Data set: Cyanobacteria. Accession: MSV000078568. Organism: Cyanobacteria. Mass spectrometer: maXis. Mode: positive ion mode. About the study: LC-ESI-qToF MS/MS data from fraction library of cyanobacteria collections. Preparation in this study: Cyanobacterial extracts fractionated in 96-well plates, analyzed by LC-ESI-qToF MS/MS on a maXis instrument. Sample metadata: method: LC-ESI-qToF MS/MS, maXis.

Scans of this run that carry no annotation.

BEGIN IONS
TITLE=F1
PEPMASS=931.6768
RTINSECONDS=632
931.6701 100
522.5949 8
927.7498 6
769.4887 6
226.9467 6
562.3242 6
466.5291 5
929.6846 5
158.9724 5
885.4144 5
634.8758 5
603.3817 5
825.7740 5
859.5596 5
320.8714 4
495.5768 4
134.0881 4
243.9453 4
432.6600 4
658.2816 4
686.4270 4
793.5362 4
881.5336 4
313.1456 4
610.2947 4
680.3395 4
844.2352 4
387.2180 4
END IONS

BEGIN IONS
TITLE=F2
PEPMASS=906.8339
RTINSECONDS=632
769.4867 100
770.4864 59
771.4915 30
544.5306 26
543.5323 24
525.5237 23
226.9497 22
903.5624 16
489.5024 15
507.5204 14
362.9252 11
491.2533 10
772.4983 10
508.5196 9
158.9649 9
490.5192 9
430.9188 9
519.2938 8
661.3020 8
526.5213 8
550.2414 8
632.3358 8
156.9687 8
498.8921 8
550.8065 8
311.0114 7
191.0865 7
489.2493 7
END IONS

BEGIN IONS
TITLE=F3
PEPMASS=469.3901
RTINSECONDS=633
469.3851 100
466.5329 39
467.5375 35
307.2039 5
443.4608 4
331.9341 4
226.9524 4
466.8338 4
270.2289 4
371.2259 4
426.8090 3
467.3604 3
217.1657 3
199.0274 3
262.8885 3
139.0701 3
242.2818 3
129.9875 3
422.2816 3
336.8401 3
448.8123 3
113.0956 3
270.3205 3
361.2061 3
467.3112 2
END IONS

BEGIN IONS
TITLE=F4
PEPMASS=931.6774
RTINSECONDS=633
931.6666 100
659.3707 8
226.9570 7
528.3383 6
679.3320 5
299.0607 5
577.4417 5
579.2797 5
911.5369 5
486.3813 5
801.4868 5
317.2689 4
928.7977 4
518.2310 4
742.5687 4
770.4732 4
929.5560 4
375.2795 4
706.8393 4
775.5054 4
929.6724 4
216.9252 4
232.9098 4
611.3860 4
623.7361 4
141.1645 4
537.2460 4
623.3534 4
END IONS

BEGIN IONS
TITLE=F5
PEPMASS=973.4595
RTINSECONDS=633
769.4841 100
771.4932 38
362.9191 33
770.4836 29
927.4295 17
226.9491 17
262.7111 16
566.8824 16
838.8403 15
158.9614 14
702.8581 14
424.1200 12
300.0769 12
559.2869 11
770.8373 11
363.9481 11
499.3361 11
311.1303 11
772.4962 11
791.4659 10
923.2196 10
841.4260 10
679.2075 10
531.2504 9
634.8649 9
924.6050 9
969.6404 9
520.3082 9
END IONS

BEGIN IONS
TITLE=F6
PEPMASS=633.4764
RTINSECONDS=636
633.4691 100
362.9285 54
226.9497 35
430.9135 22
158.9626 19
133.1125 12
631.4209 11
630.4319 10
189.9736 9
63.9105 9
294.9378 9
228.9537 8
489.3243 8
100.1122 8
346.2302 8
561.4033 8
519.8813 7
460.2176 7
492.4352 7
592.2687 7
506.3116 7
509.4693 7
292.9586 7
488.3363 7
150.1226 7
164.9292 7
319.1895 7
536.5910 7
END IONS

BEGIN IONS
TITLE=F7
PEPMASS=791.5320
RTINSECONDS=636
789.5006 100
791.5283 100
497.3050 54
789.4402 29
335.2574 27
381.7693 25
498.3126 24
719.4553 24
493.2710 23
195.1158 22
188.0554 21
163.1448 21
203.0543 21
127.0543 20
313.2719 20
537.3047 20
720.4656 20
625.0588 19
242.9264 19
242.1143 18
131.0858 18
381.1512 18
226.9488 17
476.3248 17
519.3052 17
522.6077 17
158.9597 17
491.2567 17
END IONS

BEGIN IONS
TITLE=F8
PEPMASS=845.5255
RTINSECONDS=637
845.5164 100
543.2920 28
544.2977 7
545.2993 2
521.3087 1
359.2567 1
97.0264 1
508.5817 1
161.1290 1
133.0988 1
203.0500 1
243.0857 1
830.0857 1
131.0950 1
229.1526 1
546.3029 1
841.6802 1
201.1333 1
332.1844 1
212.0952 1
536.2872 1
821.6794 1
401.2659 1
842.6960 1
147.1141 1
157.1008 1
189.1270 1
236.1652 1
END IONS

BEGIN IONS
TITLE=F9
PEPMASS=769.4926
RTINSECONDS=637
769.4827 100
226.9487 24
491.2620 19
519.2906 15
430.9061 10
498.8989 9
605.4803 8
313.2721 8
702.8641 6
469.2744 5
766.6190 5
183.0698 5
203.0517 5
362.9244 5
430.1545 5
492.2595 5
767.5325 5
267.1200 4
589.4799 4
295.0850 4
558.3521 4
158.9623 4
149.1246 4
159.1104 4
184.0756 4
216.9107 4
227.9461 4
405.2626 4
END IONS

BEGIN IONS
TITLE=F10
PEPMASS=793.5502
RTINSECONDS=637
793.5432 100
791.5257 15
497.3075 13
537.3023 9
789.5250 8
320.8597 8
498.3145 7
543.3031 6
226.9489 5
164.9186 5
445.2583 4
279.1882 4
493.2864 4
388.8667 4
373.2352 4
469.3488 4
563.3105 4
239.2430 4
259.0881 4
313.2757 4
386.1649 4
515.5163 4
261.2261 4
471.3084 4
495.5853 4
500.1951 4
390.8843 3
430.9252 3
END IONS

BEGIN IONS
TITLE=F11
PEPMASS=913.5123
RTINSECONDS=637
845.5157 100
846.5167 60
543.2913 34
847.5261 30
544.2964 13
911.5654 13
868.5022 12
299.0730 9
848.5247 8
522.5877 7
910.5336 7
494.5703 7
867.5002 7
226.9519 6
279.2680 6
107.0840 6
508.5088 6
913.5106 6
298.8406 6
490.9880 6
909.6515 6
347.1931 6
634.8803 6
330.2285 5
434.8898 5
749.4947 5
227.9491 5
360.3027 5
END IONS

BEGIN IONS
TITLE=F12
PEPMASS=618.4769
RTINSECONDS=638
618.4699 100
616.4592 12
615.4481 8
523.6779 8
555.5104 8
227.0425 7
359.1514 7
376.2404 7
413.8944 7
146.1212 7
390.3051 7
519.3419 7
147.0803 7
254.1400 7
197.1451 7
208.1284 7
362.9976 7
321.2596 6
356.1590 6
510.5529 6
399.3902 6
436.3104 6
544.5320 6
557.6093 6
615.3642 6
133.0598 6
142.9339 6
150.0740 6
END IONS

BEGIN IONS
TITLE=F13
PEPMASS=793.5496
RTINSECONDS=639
793.5421 100
497.3080 32
791.5270 17
537.2986 10
544.2814 9
494.5757 9
203.0545 9
790.5140 8
489.2411 8
538.2966 7
337.2678 7
149.1319 7
163.0738 6
255.1404 6
97.0258 6
463.2631 6
261.2230 6
336.9352 6
159.1179 6
201.0798 6
498.3940 6
103.0590 6
313.2741 6
498.3561 6
405.2547 6
491.2819 6
759.6365 6
109.0995 6
END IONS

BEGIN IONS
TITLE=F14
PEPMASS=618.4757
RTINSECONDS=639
618.4709 100
164.9206 14
121.0321 12
320.2477 12
142.9332 10
280.2002 10
616.4882 10
520.3473 9
141.0417 9
168.0625 9
226.9526 9
335.2386 9
340.3616 9
363.2821 9
422.2941 9
582.3931 9
615.4691 9
227.9581 8
523.5915 8
252.8724 8
391.2779 8
404.3177 8
601.4420 8
195.1132 8
307.2319 8
379.9053 8
421.3090 8
616.5895 7
END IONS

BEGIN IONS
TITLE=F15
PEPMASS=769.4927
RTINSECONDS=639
769.4869 100
226.9532 37
491.2558 16
430.9138 16
492.2679 14
498.9013 14
313.2717 12
489.2538 12
519.2938 10
566.8906 10
765.5031 9
227.9560 9
553.8886 9
767.5131 9
634.8854 8
362.9243 8
252.8756 8
363.3504 8
215.1730 7
410.3188 7
755.5169 7
277.2131 7
291.1630 7
497.3149 7
352.1290 7
127.0351 6
300.2806 6
561.4557 6
END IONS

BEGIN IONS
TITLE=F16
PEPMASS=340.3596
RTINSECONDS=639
340.3571 100
338.3477 11
273.7610 6
203.0630 6
322.3195 6
258.1024 6
205.0618 6
249.1453 5
142.1547 5
142.1215 5
303.2921 5
184.8851 4
END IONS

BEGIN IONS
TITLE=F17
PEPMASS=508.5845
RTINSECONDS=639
508.5800 100
142.9379 14
506.3971 8
506.5576 8
226.9563 6
157.1033 6
114.9233 6
505.3561 6
213.7914 5
435.0351 5
474.3032 5
465.1928 5
346.7788 5
97.0964 5
306.9057 5
256.2967 4
264.2620 4
278.2147 4
188.9957 4
489.8113 4
439.1476 3
END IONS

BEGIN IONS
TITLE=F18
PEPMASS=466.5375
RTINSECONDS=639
466.5342 100
463.4085 7
90.9941 5
186.9682 5
464.5211 5
242.2855 5
308.1257 4
364.3413 4
158.9724 4
235.1234 4
362.9241 3
464.4091 3
END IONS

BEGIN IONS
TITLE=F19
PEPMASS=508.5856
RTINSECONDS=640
508.5809 100
142.9391 15
505.3446 7
226.9513 6
97.1082 5
506.3956 5
306.9075 5
302.1805 4
68.9416 4
471.1098 4
264.2782 4
179.8713 4
451.7945 4
323.1634 3
381.7892 3
236.2357 3
240.2600 3
271.3263 3
506.5208 3
END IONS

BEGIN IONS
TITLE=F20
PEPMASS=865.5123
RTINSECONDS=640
797.5129 100
798.5150 48
796.5137 19
533.2405 15
226.9501 14
799.5208 13
819.4919 12
593.2689 11
592.2642 10
795.5040 10
865.5111 8
800.5175 8
597.5387 7
295.1330 7
817.4901 7
522.5975 6
552.3020 6
523.5988 6
520.2990 6
207.0245 6
485.1841 6
561.3144 6
688.5089 6
494.2970 5
559.2637 5
249.9188 5
500.9345 5
390.2669 5
END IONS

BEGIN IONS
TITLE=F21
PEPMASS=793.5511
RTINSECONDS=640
793.5432 100
791.5389 67
493.2829 49
491.2528 45
463.2621 41
423.2722 41
497.3039 38
544.2923 37
791.6068 35
301.1711 31
307.2367 31
519.2882 30
445.2471 29
537.3109 29
228.9660 26
492.2600 26
207.2136 23
790.5309 23
216.9254 22
467.2557 22
306.1933 22
505.3408 22
320.8705 21
362.2701 21
387.2452 21
495.2887 21
543.3161 21
184.8882 20
END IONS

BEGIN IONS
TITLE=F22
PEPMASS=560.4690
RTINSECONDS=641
560.4625 100
311.2545 11
142.9409 6
336.2682 5
335.2567 5
543.4453 4
131.0848 4
557.3651 4
528.8195 3
219.1031 3
309.2414 3
390.2003 3
506.5633 3
523.2665 3
283.2291 3
121.0957 3
192.1886 3
233.1965 3
261.2103 3
557.4344 3
551.3812 3
226.9527 2
262.2245 2
304.2304 2
397.1703 2
487.4096 2
523.2049 2
558.5507 2
END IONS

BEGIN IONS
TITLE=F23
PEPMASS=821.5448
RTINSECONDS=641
821.5360 100
226.9453 10
819.6202 10
566.3077 9
723.4622 9
200.8683 8
188.1049 7
227.0877 7
183.0726 7
227.9463 7
303.1849 6
818.5436 6
243.9391 6
309.1819 6
789.5143 6
574.4667 6
234.8551 6
494.5672 6
510.2861 6
752.5554 6
754.5289 6
389.1630 6
311.1553 6
329.2349 6
390.9948 6
430.9148 6
480.5354 6
529.3093 6
END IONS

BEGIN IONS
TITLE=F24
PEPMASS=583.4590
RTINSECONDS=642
583.4528 100
226.9493 8
164.9155 7
512.2818 7
212.9252 7
205.1988 7
210.9260 7
240.9023 7
580.3157 7
166.9165 6
560.1789 6
158.9624 6
302.8557 6
237.9090 6
378.8955 6
256.2609 6
288.1688 6
483.5505 6
505.3098 6
536.6381 6
142.9438 5
184.8868 5
550.4656 5
464.8927 5
581.3259 5
185.1358 5
567.4568 5
145.1054 5
END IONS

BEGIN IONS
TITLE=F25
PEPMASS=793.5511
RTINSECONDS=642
793.5436 100
791.5279 87
543.2939 27
463.2567 20
215.1761 20
537.3002 20
790.5451 19
313.2683 18
789.5208 18
498.3124 18
226.9513 18
551.4514 18
544.2837 16
242.1550 16
271.2052 16
516.2672 15
320.8625 15
183.1211 15
164.9255 14
184.8868 14
249.9221 14
524.8177 14
752.5717 14
466.3185 14
660.8012 14
93.8663 14
383.3154 14
493.3110 14
END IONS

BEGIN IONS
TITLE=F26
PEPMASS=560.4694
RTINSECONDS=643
560.4625 100
558.4439 13
335.2525 9
543.4468 9
557.4361 7
558.5553 7
309.2400 7
177.1641 7
142.9353 6
339.0172 5
416.1449 5
252.1261 5
557.3792 5
319.2930 5
115.0556 5
185.0978 5
184.8893 5
530.4451 5
308.2270 5
235.2089 5
137.1289 4
158.9623 4
280.8936 4
283.2249 4
165.1620 4
235.2455 4
464.1375 4
544.4346 4
END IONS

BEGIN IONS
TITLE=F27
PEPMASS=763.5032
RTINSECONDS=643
763.4940 100
761.5512 13
226.9525 9
479.2599 8
523.6079 8
535.2861 7
560.8947 7
313.2898 7
489.8114 7
560.4706 7
760.5189 6
133.0828 6
467.2571 6
760.8628 6
318.2092 6
624.9749 6
534.6063 6
561.1210 6
628.8769 6
716.4658 6
139.1147 6
317.1769 6
759.5104 6
760.9921 6
243.0849 5
556.0924 5
556.8459 5
640.4391 5
END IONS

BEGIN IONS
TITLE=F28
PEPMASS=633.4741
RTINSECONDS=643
633.4684 100
362.9257 41
226.9510 38
158.9651 30
430.9119 28
155.0619 15
436.2123 12
631.4799 11
287.1660 11
257.1600 11
477.2221 11
294.8663 10
146.1116 9
237.8965 9
298.9095 9
431.9149 9
244.1193 8
382.1976 8
550.2766 8
630.5012 8
312.9729 8
351.1586 8
301.1676 8
363.9198 8
127.0409 7
293.2077 7
370.0698 7
551.2601 7
END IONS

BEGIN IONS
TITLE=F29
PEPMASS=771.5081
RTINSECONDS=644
771.4980 100
769.4846 76
519.2936 23
158.9637 21
226.9528 20
493.2758 17
520.2916 17
498.9013 14
492.2581 12
362.9229 12
430.9106 12
243.2089 11
491.2636 11
566.8894 9
261.2164 8
203.0476 8
634.8657 8
758.3475 8
768.5443 6
335.2614 6
309.2410 6
440.7574 6
175.1511 6
276.2759 6
310.1587 6
567.8781 5
769.3509 5
109.0953 5
END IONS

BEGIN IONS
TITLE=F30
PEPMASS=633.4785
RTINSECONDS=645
226.9512 100
631.4411 91
430.9110 85
362.9236 81
630.4535 42
498.8938 28
129.0769 25
553.2748 22
166.1713 21
158.9641 20
245.2462 20
242.9296 18
552.2875 18
631.3845 18
137.0822 17
613.4202 17
549.4053 17
363.9191 16
290.2262 16
509.3302 16
551.2693 16
260.1174 16
294.2718 16
390.2509 16
164.9190 15
294.3025 15
361.2401 15
440.2060 15
END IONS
